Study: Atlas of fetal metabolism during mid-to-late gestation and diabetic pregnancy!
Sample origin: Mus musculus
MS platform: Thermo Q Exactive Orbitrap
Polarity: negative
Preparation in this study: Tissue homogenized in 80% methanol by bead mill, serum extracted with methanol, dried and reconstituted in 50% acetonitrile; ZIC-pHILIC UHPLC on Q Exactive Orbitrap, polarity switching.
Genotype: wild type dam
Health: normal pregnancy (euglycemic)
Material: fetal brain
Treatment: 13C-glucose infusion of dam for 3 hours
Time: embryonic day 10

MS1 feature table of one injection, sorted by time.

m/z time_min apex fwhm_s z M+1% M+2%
94.9688 7.64 3.0e4 62 - - -
358.0461 7.64 2.9e4 13 - - -
173.9903 7.64 2.9e4 19 - - -
413.1554 7.64 2.9e4 13 - - -
298.9714 7.64 2.5e4 13 - - -
217.0710 7.64 1.8e4 31 - - -
221.0761 7.69 1.9e5 19 1 21 18
377.0011 7.69 1.2e5 19 - - -
264.1084 7.69 1.0e5 22 - - -
471.1040 7.69 8.6e4 16 - - -
556.1045 7.69 8.5e4 13 - - -
569.1857 7.69 6.9e4 16 - - -
466.1222 7.69 6.9e4 13 - - -
385.0618 7.69 6.7e4 22 - - -
383.0457 7.69 6.7e4 22 - - -
286.9773 7.69 5.2e4 19 - - -
253.0015 7.69 4.5e4 22 - - -
123.9008 7.69 4.3e4 95 - - -
346.0901 7.69 2.6e4 13 - - -
444.1711 7.75 1.3e5 22 1 16 -
453.0726 7.75 1.1e5 13 - - -
341.1080 7.75 9.7e4 22 - - -
182.9374 7.75 8.7e4 28 - - -
217.0820 7.75 7.1e4 22 - - -
359.1677 7.75 3.3e4 16 - - -
195.1212 7.75 2.8e4 22 - - -
174.0763 7.75 2.5e4 25 - - -
91.0386 7.75 2.2e4 105 - - -
227.9916 7.75 1.8e4 19 - - -
263.0086 7.80 2.9e5 19 - - -
150.0576 7.80 2.3e5 9 - - -
328.0577 7.80 1.7e5 13 - - -
145.0493 7.80 1.4e5 28 - - -
130.9996 7.80 1.2e5 19 - - -
324.0929 7.80 8.5e4 19 - - -
271.0601 7.80 8.5e4 12 - - -
339.0623 7.80 7.6e4 13 - - -
306.0154 7.80 7.5e4 22 - - -
302.0986 7.80 6.0e4 12 - - -
320.0104 7.80 4.1e4 15 - - -
168.0233 7.80 3.4e4 22 - - -
203.0551 7.80 3.1e4 94 - - -
74.9924 7.80 2.6e4 83 - - -
83.0124 7.80 2.4e4 44 - - -
135.0436 7.80 2.2e4 82 - - -
99.0437 7.80 2.2e4 37 - - -
210.0327 7.80 2.0e4 25 - - -
313.0033 7.80 1.6e4 19 - - -
289.0698 7.85 1.9e5 19 1 28 -
146.0271 7.85 1.6e5 34 - - -
119.0336 7.85 1.4e5 104 - - -
338.0723 7.85 1.1e5 15 - - -
307.1139 7.85 1.1e5 19 - - -
521.1307 7.85 9.0e4 12 - - -
166.0166 7.85 8.2e4 25 - - -
151.0607 7.85 7.9e4 9 - - -
291.0766 7.85 7.6e4 22 - - -
272.0884 7.85 7.4e4 19 - - -
193.0344 7.85 6.5e4 25 - - -
163.0511 7.85 5.7e4 19 - - -
162.0475 7.85 5.6e4 22 - - -
340.0785 7.85 4.5e4 15 - - -
294.0751 7.85 3.8e4 18 - - -
189.0394 7.85 3.7e4 60 - - -
170.0447 7.85 3.7e4 62 - - -
144.0653 7.85 3.6e4 75 - - -
192.0689 7.85 2.6e4 12 - - -
95.0037 7.85 2.5e4 105 - - -
72.0077 7.85 2.3e4 25 - - -
102.0627 7.85 2.2e4 98 - - -
489.1413 7.90 2.7e5 15 1 21 -
397.1137 7.90 1.7e5 18 - - -
74.0233 7.90 1.7e5 12 - - -
183.0282 7.90 1.0e5 88 - - -
306.1317 7.90 6.2e4 22 - - -
469.1246 7.90 4.7e4 15 - - -
337.1276 7.90 4.6e4 31 - - -
292.0671 7.90 4.5e4 28 - - -
475.1449 7.90 3.5e4 12 - - -
544.1663 7.90 3.5e4 12 - - -
93.0332 7.90 2.4e4 95 - - -
237.0905 7.90 1.7e4 25 - - -
146.0504 7.95 2.4e5 15 - - -
146.0681 7.95 1.3e5 19 - - -
182.9348 7.95 1.2e5 34 - - -
295.1049 7.95 9.2e4 18 - - -
146.0553 7.95 8.4e4 18 - - -
152.0007 7.95 8.3e4 21 - - -
204.0504 7.95 7.2e4 18 - - -
361.1008 7.95 6.6e4 15 - - -
107.0440 7.95 5.7e4 25 - - -
218.0345 7.95 5.6e4 25 - - -
301.1145 7.95 5.5e4 18 - - -
296.1082 7.95 4.8e4 18 - - -
266.0406 7.95 4.1e4 34 - - -
148.0753 7.95 3.9e4 12 - - -
329.0296 7.95 3.3e4 18 - - -
349.1194 7.95 3.2e4 34 - - -
357.1328 7.95 3.1e4 31 - - -
180.0290 7.95 3.0e4 56 - - -
287.1003 7.95 2.6e4 22 - - -
254.2483 7.95 2.3e4 98 - - -
148.0634 7.95 2.2e4 15 - - -
148.0385 7.95 2.2e4 12 - - -
423.0291 7.95 2.1e4 12 - - -
168.0418 8.00 2.9e5 22 - - -
74.0233 8.00 2.8e5 16 - - -
200.0682 8.00 2.7e5 22 - - -
365.1237 8.00 2.1e5 19 - - -
96.9574 8.00 2.1e5 12 - - -
134.0350 8.00 2.0e5 12 - - -
95.9604 8.00 1.9e5 22 - - -
104.0613 8.00 1.8e5 18 - - -
96.9934 8.00 1.5e5 18 - - -
293.0986 8.00 1.3e5 18 - - -
548.1897 8.00 1.2e5 18 - - -
695.2431 8.00 1.1e5 15 1 41 40
98.9724 8.00 9.5e4 22 - - -
294.0505 8.00 9.0e4 15 - - -
96.9714 8.00 9.0e4 12 - - -
226.0477 8.00 8.3e4 18 - - -
476.1636 8.00 8.1e4 22 1 49 -
294.1015 8.00 7.5e4 18 - - -
105.0647 8.00 6.8e4 15 - - -
351.0930 8.00 6.7e4 34 - - -
258.0378 8.00 6.6e4 15 - - -
478.1702 8.00 6.3e4 18 - - -
512.1762 8.00 6.1e4 15 - - -
245.0557 8.00 6.0e4 22 - - -
170.0331 8.00 5.3e4 31 - - -
96.9559 8.00 4.6e4 21 - - -
184.9320 8.00 4.1e4 65 - - -
247.0927 8.00 3.9e4 31 - - -
154.0261 8.00 3.9e4 25 - - -
167.0338 8.00 3.9e4 19 - - -
316.0834 8.00 3.6e4 28 - - -
479.1733 8.00 3.3e4 15 - - -
352.0962 8.00 2.9e4 12 - - -
202.0023 8.00 2.8e4 22 - - -
498.1459 8.00 2.2e4 28 - - -
681.2107 8.00 2.0e4 12 - - -
146.0510 8.05 2.6e5 16 - - -
156.0288 8.05 2.0e5 25 - - -
135.0386 8.05 2.0e5 19 - - -
168.0266 8.05 1.6e5 31 - - -
228.0633 8.05 1.5e5 22 - - -
659.2297 8.05 1.4e5 15 1 63 78
244.0685 8.05 1.1e5 22 - - -
148.0574 8.05 1.1e5 18 - - -
146.0570 8.05 7.8e4 9 - - -
397.1286 8.05 6.3e4 25 - - -
842.2953 8.05 6.1e4 15 1 75 99
148.0562 8.05 5.9e4 18 - - -
169.0298 8.05 4.4e4 28 - - -
242.0790 8.05 4.3e4 22 - - -
182.0834 8.05 3.7e4 22 - - -
244.0058 8.05 3.5e4 15 - - -
148.0265 8.05 3.3e4 15 - - -
281.2480 8.05 3.2e4 22 - - -
157.0858 8.05 3.1e4 73 - - -
441.1033 8.05 2.8e4 19 - - -
500.1524 8.05 2.5e4 19 - - -
244.0297 8.05 1.8e4 16 - - -
166.0282 8.10 1.7e5 25 - - -
174.0994 8.10 1.6e5 25 - - -
244.0984 8.10 1.5e5 22 - - -
96.9787 8.10 1.4e5 19 - - -
174.0307 8.10 1.3e5 16 - - -
96.9581 8.10 1.1e5 16 - - -
96.9423 8.10 1.1e5 22 - - -
243.9546 8.10 9.9e4 25 - - -
148.0023 8.10 9.8e4 25 - - -
174.0457 8.10 9.5e4 19 - - -
146.9995 8.10 7.1e4 18 - - -
96.9714 8.10 6.6e4 25 - - -
180.9509 8.10 6.4e4 37 - - -
283.1043 8.10 5.4e4 19 - - -
317.0870 8.10 4.8e4 25 - - -
213.0159 8.10 4.4e4 22 - - -
244.0214 8.10 4.3e4 22 - - -
343.0901 8.10 4.0e4 16 - - -
283.0974 8.10 4.0e4 25 - - -
449.1061 8.10 3.5e4 40 - - -
490.1794 8.10 3.2e4 13 - - -
534.1583 8.10 2.7e4 25 - - -
343.1266 8.16 2.5e5 19 1 9 -
114.0182 8.16 2.3e5 22 1 14 -
178.0532 8.16 2.0e5 19 - - -
175.0367 8.16 1.1e5 19 - - -
182.9885 8.16 1.0e5 31 - - -
243.9595 8.16 8.0e4 25 - - -
146.0928 8.16 7.7e4 16 - - -
132.0229 8.16 7.7e4 10 - - -
315.0802 8.16 7.4e4 34 - - -
177.0395 8.16 7.2e4 35 - - -
132.0331 8.16 4.6e4 19 - - -
526.1930 8.16 4.5e4 10 - - -
131.0812 8.16 4.1e4 22 - - -
673.2451 8.16 3.8e4 13 - - -
160.0066 8.16 3.8e4 13 - - -
182.9739 8.16 2.9e4 63 - - -
176.0200 8.16 2.1e4 13 - - -
88.0390 8.21 2.7e5 25 - - -
173.9799 8.21 1.5e5 19 - - -
142.0496 8.21 1.4e5 32 - - -
174.1021 8.21 1.2e5 16 - - -
334.1248 8.21 1.1e5 16 - - -
174.0674 8.21 6.4e4 19 - - -
247.0387 8.21 5.6e4 16 - - -
357.1060 8.21 5.0e4 13 - - -
89.0424 8.21 4.8e4 16 - - -
321.0866 8.21 4.2e4 26 - - -
302.0682 8.21 3.9e4 13 - - -
174.0229 8.21 3.8e4 16 - - -
365.1090 8.21 3.4e4 13 - - -
329.0960 8.21 3.3e4 13 - - -
224.0820 8.21 2.5e4 70 - - -
173.0808 8.21 1.5e4 29 - - -
315.0953 8.26 2.1e5 16 1 35 23
300.0483 8.26 1.9e5 22 1 17 -
131.0336 8.26 1.8e5 26 - - -
132.0682 8.26 1.3e5 19 - - -
132.0240 8.26 1.1e5 12 - - -
181.0132 8.26 1.1e5 22 - - -
182.0422 8.26 8.4e4 19 - - -
301.0648 8.26 7.7e4 16 - - -
116.0057 8.26 5.6e4 19 - - -
303.0714 8.26 5.3e4 16 - - -
133.0264 8.26 5.0e4 16 - - -
134.0522 8.26 4.5e4 16 - - -
144.9741 8.26 4.4e4 89 - - -
132.0076 8.26 4.4e4 16 - - -
133.0159 8.26 4.1e4 13 - - -
132.0372 8.26 3.6e4 13 - - -
117.0090 8.26 3.0e4 16 - - -
236.0768 8.26 2.6e4 22 - - -
90.0457 8.26 2.3e4 13 - - -
461.1115 8.26 2.1e4 16 - - -
144.0289 8.26 1.9e4 39 - - -
94.9695 8.26 1.9e4 45 - - -
132.0111 8.32 1.2e5 19 - - -
182.9903 8.32 1.2e5 12 - - -
132.0700 8.32 1.0e5 16 - - -
183.0303 8.32 8.4e4 39 - - -
287.0491 8.32 8.2e4 12 - - -
191.0466 8.32 6.3e4 16 - - -
337.0774 8.32 5.6e4 12 - - -
190.9882 8.32 5.5e4 22 - - -
243.0979 8.32 5.2e4 16 - - -
392.0956 8.32 4.7e4 19 - - -
374.0850 8.32 4.7e4 16 - - -
147.0080 8.32 4.3e4 16 - - -
305.9948 8.32 4.1e4 12 - - -
191.0265 8.32 4.1e4 35 - - -
306.0503 8.32 4.0e4 19 - - -
129.0020 8.32 3.0e4 35 - - -
129.0339 8.32 2.8e4 32 - - -
155.0142 8.32 2.8e4 12 - - -
156.0177 8.32 2.4e4 12 - - -
209.0623 8.32 2.1e4 29 - - -
366.0668 8.37 1.1e5 19 - - -
154.0109 8.37 1.1e5 19 - - -
487.0983 8.37 1.0e5 16 - - -
162.0395 8.37 8.0e4 22 - - -
304.0604 8.37 8.0e4 19 - - -
384.0774 8.37 5.8e4 19 - - -
558.0627 8.37 5.0e4 19 - - -
186.0395 8.37 3.7e4 16 - - -
162.0218 8.37 3.3e4 13 - - -
198.9533 8.37 3.3e4 19 - - -
328.0576 8.37 2.6e4 16 - - -
182.9799 8.37 2.3e4 64 - - -
182.9459 8.37 1.9e4 58 - - -
190.0132 8.37 1.6e4 16 - - -
99.0073 8.42 1.5e5 19 - - -
80.9733 8.42 1.2e5 19 - - -
337.0407 8.42 1.1e5 26 - - -
364.9841 8.42 1.1e5 16 - - -
355.0511 8.42 1.0e5 26 - - -
382.9949 8.42 1.0e5 29 - - -
280.1032 8.42 7.3e4 19 - - -
191.0277 8.42 6.3e4 26 - - -
294.9928 8.42 5.8e4 32 - - -
147.0757 8.42 5.3e4 32 - - -
149.0328 8.42 4.8e4 32 - - -
208.0454 8.42 4.7e4 26 - - -
152.9793 8.42 4.7e4 16 - - -
129.0570 8.42 3.5e4 23 - - -
213.0008 8.42 3.4e4 26 - - -
182.9300 8.42 3.2e4 35 - - -
209.1106 8.42 3.1e4 23 - - -
185.0269 8.42 2.9e4 45 - - -
371.9736 8.42 2.2e4 23 - - -
293.0121 8.42 2.2e4 23 - - -
365.0495 8.42 2.1e4 23 - - -
165.0392 8.48 2.7e5 35 1 6 -
85.0281 8.48 2.1e5 35 - - -
393.0939 8.48 1.5e5 19 - - -
409.0422 8.48 1.4e5 19 - - -
429.0570 8.48 1.4e5 19 - - -
390.9806 8.48 1.2e5 29 1 23 -
366.0425 8.48 9.0e4 16 - - -
313.0035 8.48 8.1e4 32 - - -
260.0230 8.48 7.7e4 22 - - -
291.0119 8.48 7.7e4 16 - - -
372.9698 8.48 7.6e4 29 - - -
83.0124 8.48 7.5e4 29 - - -
273.0013 8.48 7.5e4 19 - - -
210.0156 8.48 6.2e4 16 - - -
203.0662 8.48 5.4e4 19 - - -
424.0368 8.48 4.4e4 16 - - -
391.0318 8.48 4.3e4 16 - - -
408.0459 8.48 4.3e4 16 - - -
389.9846 8.48 3.1e4 29 - - -
468.9578 8.48 2.7e4 23 - - -
134.9598 8.48 2.6e4 45 - - -
184.9515 8.48 2.4e4 35 - - -
312.0072 8.48 2.4e4 29 - - -
241.2166 8.48 1.8e4 47 - - -
293.9967 8.48 1.5e4 23 - - -
323.0278 8.53 2.3e5 20 1 25 22
427.0525 8.53 1.6e5 19 - - -
144.0051 8.53 9.5e4 63 - - -
209.9482 8.53 7.3e4 16 - - -
604.1293 8.53 6.6e4 16 - - -
147.0227 8.53 5.2e4 23 - - -
190.9908 8.53 5.2e4 32 - - -
326.0378 8.53 4.8e4 16 - - -
147.0239 8.53 4.2e4 29 - - -
328.0445 8.53 4.1e4 19 - - -
426.0557 8.53 4.1e4 16 - - -
517.1111 8.53 3.9e4 23 - - -
147.0096 8.53 3.8e4 29 - - -
116.9582 8.53 3.7e4 111 - - -
243.0868 8.53 3.2e4 16 - - -
635.0723 8.53 2.9e4 13 - - -
442.0471 8.53 2.7e4 16 - - -
327.0415 8.53 2.4e4 13 - - -
217.0150 8.53 2.3e4 23 - - -
210.0677 8.53 2.2e4 16 - - -
184.9535 8.53 2.1e4 29 - - -
316.0535 8.53 1.7e4 13 - - -
230.9855 8.53 1.5e4 39 - - -
120.9795 8.59 2.4e5 20 - - -
443.0454 8.59 2.0e5 20 1 9 -
130.0608 8.59 1.7e5 20 - - -
614.0998 8.59 1.6e5 20 1 49 -
122.0234 8.59 1.5e5 26 - - -
843.1350 8.59 1.5e5 13 - - -
817.1090 8.59 1.3e5 16 1 32 26
258.0379 8.59 1.2e5 19 - - -
211.0247 8.59 1.2e5 20 - - -
654.0817 8.59 1.2e5 16 - - -
303.5362 8.59 1.1e5 16 2 62 -
421.1155 8.59 6.5e4 23 - - -
289.9944 8.59 6.3e4 13 - - -
305.5431 8.59 6.2e4 16 - - -
499.0408 8.59 5.7e4 16 - - -
304.5397 8.59 5.5e4 16 - - -
865.1167 8.59 5.3e4 13 - - -
616.1063 8.59 5.1e4 16 - - -
265.9856 8.59 4.3e4 20 - - -
617.1096 8.59 4.2e4 20 - - -
229.0824 8.59 3.9e4 23 - - -
313.0436 8.59 3.4e4 16 - - -
247.9749 8.59 2.7e4 13 - - -
481.0298 8.59 2.6e4 13 - - -
102.9688 8.59 2.0e4 13 - - -
248.0408 8.59 2.0e4 39 - - -
185.0807 8.59 1.7e4 35 - - -
190.0169 8.64 2.8e5 26 - - -
379.0276 8.64 2.7e5 16 1 20 -
168.9896 8.64 2.5e5 19 1 17 -
364.0271 8.64 2.2e5 13 - - -
115.0491 8.64 1.3e5 26 - - -
171.9996 8.64 1.3e5 19 - - -
175.0237 8.64 1.3e5 46 - - -
273.0377 8.64 1.2e5 16 - - -
163.0236 8.64 1.1e5 30 - - -
193.0268 8.64 1.0e5 26 - - -
613.1377 8.64 8.9e4 19 1 34 21
288.0054 8.64 8.4e4 23 - - -
429.0315 8.64 7.6e4 23 - - -
637.0574 8.64 6.5e4 16 - - -
178.0339 8.64 6.4e4 19 - - -
73.0281 8.64 6.3e4 39 - - -
171.0400 8.64 5.8e4 19 - - -
431.0377 8.64 5.5e4 23 1 36 -
305.0413 8.64 4.8e4 16 - - -
839.0908 8.64 4.5e4 16 - - -
231.9976 8.64 4.3e4 23 - - -
430.0346 8.64 4.1e4 23 - - -
247.9839 8.64 3.8e4 20 - - -
400.0554 8.64 3.6e4 16 - - -
150.0386 8.64 3.5e4 16 - - -
189.0505 8.64 3.3e4 16 - - -
616.1472 8.64 3.1e4 13 - - -
176.0273 8.64 3.0e4 19 - - -
465.0274 8.64 2.5e4 16 - - -
287.9676 8.64 1.2e4 16 - - -
